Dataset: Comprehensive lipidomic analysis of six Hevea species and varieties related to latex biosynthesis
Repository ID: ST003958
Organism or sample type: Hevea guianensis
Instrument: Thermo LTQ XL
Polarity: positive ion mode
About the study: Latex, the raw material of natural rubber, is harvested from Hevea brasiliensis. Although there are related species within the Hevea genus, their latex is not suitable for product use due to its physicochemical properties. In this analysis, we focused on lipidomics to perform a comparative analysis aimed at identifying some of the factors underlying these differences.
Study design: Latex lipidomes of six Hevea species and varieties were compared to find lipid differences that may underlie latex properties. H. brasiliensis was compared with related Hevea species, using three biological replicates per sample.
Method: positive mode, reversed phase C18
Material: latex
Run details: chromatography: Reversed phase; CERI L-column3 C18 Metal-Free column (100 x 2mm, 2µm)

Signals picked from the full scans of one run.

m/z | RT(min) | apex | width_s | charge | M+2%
341.1 | 0.15 | 3.5e3 | 4 | - | -
1106.6 | 0.17 | 3.4e3 | 17 | - | -
359.0 | 0.19 | 4.6e3 | 36 | - | -
1163.6 | 0.19 | 1.9e3 | 7 | - | -
341.1 | 0.20 | 3.5e3 | 7 | - | -
281.2 | 0.35 | 2.3e3 | 6 | - | -
1146.6 | 0.41 | 2.3e3 | 8 | - | -
341.1 | 0.42 | 3.2e3 | 16 | - | -
415.0 | 0.47 | 5.7e3 | 32 | - | -
221.1 | 0.47 | 3.4e3 | 18 | - | -
355.1 | 0.54 | 7.1e3 | 70 | - | -
299.1 | 0.54 | 4.2e3 | 15 | - | -
503.1 | 0.55 | 2.7e3 | 5 | - | -
1146.6 | 0.56 | 2.2e3 | 4 | - | -
231.1 | 0.56 | 1.5e3 | 7 | - | -
1106.6 | 0.62 | 3.3e3 | 17 | - | -
429.1 | 0.68 | 3.5e3 | 17 | - | -
503.1 | 0.69 | 2.6e3 | 24 | - | -
225.1 | 0.73 | 1.6e3 | 6 | - | -
236.3 | 0.77 | 1.4e3 | 8 | - | -
221.1 | 0.79 | 4.1e3 | 23 | - | -
281.1 | 0.84 | 4.8e3 | 87 | - | -
341.1 | 0.88 | 3.3e3 | 29 | - | -
1106.7 | 0.91 | 3.6e3 | 99 | - | -
299.1 | 0.94 | 4.9e3 | 22 | - | -
1303.3 | 0.94 | 1.8e3 | 6 | - | -
223.1 | 0.97 | 2.8e3 | 6 | - | -
429.1 | 1.02 | 3.7e3 | 31 | - | -
1129.9 | 1.05 | 5.9e3 | 86 | - | -
503.1 | 1.06 | 2.5e3 | 17 | - | -
485.4 | 1.12 | 6.5e3 | 21 | - | -
499.3 | 1.22 | 4.3e3 | 24 | - | -
503.1 | 1.22 | 3.5e3 | 30 | - | -
613.4 | 1.34 | 9.1e3 | 12 | - | -
743.4 | 1.34 | 6.7e3 | 14 | - | -
857.5 | 1.34 | 4.1e3 | 12 | - | -
202.1 | 1.41 | 2.5e3 | 19 | - | -
996.6 | 1.47 | 8.7e3 | 19 | 1 | -
768.5 | 1.48 | 3.6e3 | 22 | - | -
467.3 | 1.50 | 4.6e3 | 7 | - | -
